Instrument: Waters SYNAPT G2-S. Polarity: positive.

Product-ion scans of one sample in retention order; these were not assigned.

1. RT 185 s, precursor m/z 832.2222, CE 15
73.046	11
147.064	38
221.082	63
266.994	32
281.045	52
341.012	17
342.013	12
355.064	100
356.064	19
357.058	35
415.029	15
429.079	15
832.216	34
832.233	21

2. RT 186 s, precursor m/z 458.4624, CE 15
135.078	2
198.218	5
208.863	2
212.233	31
228.828	2
341.010	2
355.034	2
366.404	48
366.979	3
367.398	3
367.408	9
401.300	4
440.391	2
458.462	100

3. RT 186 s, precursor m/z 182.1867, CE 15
83.085	10
99.978	10
106.064	35
118.070	17
124.021	12
143.074	17
145.031	11
149.024	13
182.187	100

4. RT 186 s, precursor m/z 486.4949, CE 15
132.006	3
158.079	6
198.222	3
212.227	6
212.232	16
226.246	6
240.263	21
330.307	3
365.143	9
394.436	29
395.435	16
464.813	4
470.193	3
486.495	100

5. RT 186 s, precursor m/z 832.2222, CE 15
147.063	14
221.079	23
223.075	11
266.996	24
281.044	66
282.048	22
341.010	33
342.011	9
355.063	100
356.065	18
357.061	18
415.028	14
429.079	16
832.228	29

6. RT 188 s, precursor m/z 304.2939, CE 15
65.037	3
85.933	2
91.053	36
92.055	3
98.073	2
170.069	2
190.940	2
212.233	53
213.237	15
214.237	2
224.913	2
273.061	2
283.767	2
304.294	100

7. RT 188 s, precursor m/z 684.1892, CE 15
147.064	16
207.028	24
221.079	40
266.993	32
281.047	15
324.980	11
341.011	100
342.012	21
343.009	19
355.063	41
429.079	44
430.080	19
431.078	13
684.188	38

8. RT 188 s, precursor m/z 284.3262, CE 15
81.070	3
84.044	6
102.965	5
112.891	4
166.084	5
175.901	7
177.056	5
186.101	5
204.982	17
207.972	7
213.049	5
253.218	3
279.271	4
284.325	100

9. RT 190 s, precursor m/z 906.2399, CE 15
207.028	44
221.078	43
221.084	21
281.046	83
295.098	30
341.010	100
342.010	25
343.008	22
355.064	81
356.064	26
429.078	87
430.079	42
431.075	23
906.240	72

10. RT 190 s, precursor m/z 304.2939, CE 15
91.053	41
92.056	5
116.932	3
125.060	1
134.125	2
154.083	4
212.137	1
212.234	49
213.236	8
230.245	2
235.076	2
244.098	1
258.770	1
304.293	100

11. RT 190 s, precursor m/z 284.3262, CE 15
79.053	4
89.038	5
96.070	3
97.075	7
166.087	9
180.123	5
191.094	4
194.118	3
204.139	5
204.979	3
205.982	7
235.874	4
240.121	6
284.325	100

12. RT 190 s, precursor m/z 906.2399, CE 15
73.045	12
147.062	26
207.028	36
221.083	18
266.994	22
281.048	48
341.011	75
342.012	26
355.063	100
356.067	35
429.083	41
430.082	33
906.234	45
906.253	17
